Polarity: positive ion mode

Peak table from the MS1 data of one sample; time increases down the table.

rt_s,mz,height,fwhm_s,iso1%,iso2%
984,100.506,2.6e1,3,-,-
985,588.551,1.1e2,10,-,-
985,406.336,7.9e1,8,-,-
985,496.489,6.2e1,7,-,-
985,518.454,3.6e1,3,-,-
985,143.966,3.5e1,6,-,-
985,729.682,3.0e1,5,-,-
985,341.267,2.5e1,6,-,-
985,610.625,9.9e1,5,-,-
985,687.658,4.2e1,8,-,-
985,764.796,1.9e1,4,-,-
986,554.560,1.1e2,17,-,-
986,540.543,9.1e1,5,-,-
986,595.587,8.8e1,5,-,-
986,721.579,8.0e1,4,-,-
986,645.613,7.3e1,8,-,-
986,146.985,5.5e1,12,-,-
986,542.547,5.0e1,4,-,-
986,543.472,2.8e1,4,-,-
986,799.695,1.8e1,5,-,-
986,662.666,9.4e1,4,-,-
986,674.645,9.0e1,5,-,-
986,551.538,7.4e1,17,-,-
986,558.510,4.8e1,5,-,-
986,494.486,4.0e1,4,-,-
986,129.992,3.1e1,8,-,-
986,100.509,2.4e1,5,-,-
987,603.568,7.3e1,5,-,-
987,718.705,4.6e1,3,-,-
987,521.482,3.8e1,4,-,-
987,486.501,3.2e1,7,-,-
987,102.085,2.7e1,3,-,-
987,434.361,2.6e1,8,-,-
987,147.940,2.0e1,3,-,-
987,565.550,8.2e1,5,-,-
987,430.919,7.3e1,10,-,-
987,520.481,6.2e1,5,-,-
987,679.549,1.8e1,4,-,-
988,560.513,7.5e1,9,-,-
988,732.738,5.0e1,5,-,-
988,490.433,2.9e1,8,-,-
988,697.600,2.8e1,4,-,-
988,579.563,8.6e1,7,-,-
988,666.667,8.5e1,4,-,-
988,548.513,8.4e1,4,-,-
988,541.532,4.3e1,6,-,-
988,407.319,2.5e1,4,-,-
988,111.521,1.7e1,4,-,-
989,553.540,6.8e1,9,-,-
989,631.595,9.0e1,14,-,-
989,676.669,8.6e1,6,-,-
989,526.535,8.3e1,5,-,-
989,619.585,8.2e1,6,-,-
989,574.540,8.0e1,5,-,-
989,544.488,4.5e1,4,-,-
989,129.986,2.5e1,7,-,-
989,103.959,2.3e1,3,-,-
989,792.771,1.4e1,5,-,-
990,672.641,7.8e1,12,-,-
990,610.196,6.0e1,4,-,-
990,540.547,7.7e1,5,-,-
990,563.525,6.6e1,3,-,-
990,671.622,5.8e1,7,-,-
990,569.582,5.6e1,5,-,-
991,660.644,1.0e2,4,-,-
991,658.630,8.9e1,6,-,-
991,623.622,7.7e1,5,-,-
991,642.593,7.4e1,7,-,-
991,669.631,4.8e1,5,-,-
991,478.442,2.7e1,7,-,-
991,141.985,1.8e1,5,-,-
991,607.594,1.0e2,6,-,-
991,595.595,8.8e1,6,-,-
991,692.683,6.8e1,4,-,-
991,560.522,6.6e1,5,-,-
991,265.962,6.1e1,5,-,-
991,610.187,5.9e1,3,-,-
991,498.508,4.4e1,4,-,-
991,115.088,3.7e1,8,-,-
991,763.711,2.0e1,3,-,-
992,635.626,8.0e1,4,-,-
992,510.500,7.1e1,11,-,-
992,686.657,6.8e1,8,-,-
992,670.617,6.3e1,5,-,-
992,625.619,6.2e1,7,-,-
992,537.525,5.8e1,3,-,-
992,572.518,5.5e1,8,-,-
992,483.466,2.2e1,5,-,-
992,616.582,1.1e2,6,-,-
992,650.659,1.0e2,4,-,-
992,144.988,9.4e1,18,-,-
992,526.538,8.1e1,7,-,-
992,535.491,5.8e1,5,-,-
992,573.515,5.8e1,9,-,-
992,492.453,3.4e1,7,-,-
993,605.575,8.9e1,6,-,-
993,651.646,7.2e1,4,-,-
993,518.466,4.2e1,6,-,-
993,745.682,3.1e1,5,-,-
993,495.471,2.0e1,4,-,-
993,602.568,9.9e1,8,-,-
993,600.562,5.4e1,6,-,-
993,545.471,3.9e1,3,-,-
993,747.731,2.5e1,5,-,-
994,591.560,9.0e1,10,-,-
994,265.968,6.1e1,7,-,-
994,722.584,4.6e1,4,-,-
994,569.451,2.7e1,4,-,-
994,488.404,1.6e1,4,-,-
994,536.523,9.6e1,4,-,-
994,593.584,8.1e1,4,-,-
994,673.640,6.0e1,5,-,-
994,468.442,3.6e1,3,-,-
995,638.644,8.8e1,4,-,-
995,619.594,8.3e1,7,-,-
995,675.634,6.9e1,4,-,-
995,498.500,5.4e1,6,-,-
995,547.494,4.7e1,6,-,-
995,103.958,2.8e1,6,-,-
995,617.443,2.5e1,6,-,-
995,548.524,8.6e1,5,-,-
995,555.568,4.9e1,5,-,-
995,338.352,3.3e1,6,-,-
995,129.988,3.2e1,3,-,-
995,505.451,2.6e1,7,-,-
995,761.701,2.3e1,4,-,-
996,579.566,8.8e1,4,-,-
996,526.529,8.4e1,5,-,-
996,666.691,8.1e1,4,-,-
996,652.682,7.8e1,6,-,-
996,647.620,7.5e1,6,-,-
996,546.506,6.5e1,5,-,-
996,699.628,6.3e1,3,-,-
996,362.934,5.7e1,7,-,-
996,511.497,3.3e1,6,-,-
996,609.615,9.9e1,12,-,-
996,676.660,8.4e1,5,-,-
996,631.595,6.7e1,5,-,-
996,671.620,6.4e1,7,-,-
996,687.653,5.0e1,3,-,-
996,530.445,4.1e1,5,-,-
997,658.620,8.9e1,8,-,-
997,621.614,8.5e1,11,-,-
997,704.685,7.7e1,4,-,-
997,563.531,6.2e1,5,-,-
997,485.370,4.6e1,4,-,-
997,531.431,4.3e1,3,-,-
997,521.475,4.3e1,5,-,-
997,759.739,2.6e1,4,-,-
997,556.460,2.5e1,6,-,-
998,662.654,1.1e2,13,-,-
998,568.560,1.0e2,5,-,-
998,623.601,8.4e1,6,-,-
998,614.563,7.9e1,7,-,-
998,690.671,7.6e1,6,-,-
998,659.622,7.1e1,3,-,-
998,353.303,4.9e1,4,-,-
998,569.459,2.7e1,4,-,-
998,610.619,1.1e2,5,-,-
998,645.615,7.1e1,5,-,-
998,341.278,1.9e1,7,-,-
999,510.511,7.0e1,4,-,-
999,553.553,5.8e1,3,-,-
999,494.472,4.2e1,7,-,-
999,642.587,5.6e1,4,-,-
999,625.634,4.2e1,5,-,-
999,421.319,1.6e1,4,-,-
1000,642.600,7.8e1,10,-,-
1000,570.584,5.6e1,6,-,-
1000,443.334,4.1e1,6,-,-
1000,640.541,4.0e1,4,-,-
1000,492.444,3.5e1,5,-,-
1000,621.599,1.0e2,5,-,-
1000,524.514,1.0e2,8,-,-
1000,167.038,6.2e1,4,-,-
1000,397.325,3.9e1,5,-,-
1000,469.926,3.1e1,6,-,-
1001,617.578,7.2e1,4,-,-
1001,686.659,6.1e1,4,-,-
1001,684.628,4.8e1,6,-,-
1001,429.236,3.9e1,4,-,-
1001,591.568,9.2e1,4,-,-
1001,638.647,8.5e1,3,-,-
1001,561.526,5.5e1,4,-,-
1001,663.482,2.8e1,4,-,-
1002,593.574,9.3e1,5,-,-
1002,430.917,9.1e1,6,-,-
1002,688.675,7.4e1,7,-,-
1002,655.593,6.3e1,5,-,-
1002,730.725,4.6e1,5,-,-
1002,498.899,3.9e1,4,-,-
1002,170.097,2.2e1,6,-,-
1003,644.614,9.9e1,13,-,-
1003,605.581,9.2e1,8,-,-
1003,265.972,7.5e1,8,-,-
1003,567.558,7.4e1,9,-,-
1003,537.514,6.4e1,3,-,-
1003,838.839,2.3e1,8,-,-
1003,158.968,9.9e1,27,-,-
1003,617.565,8.8e1,4,-,-
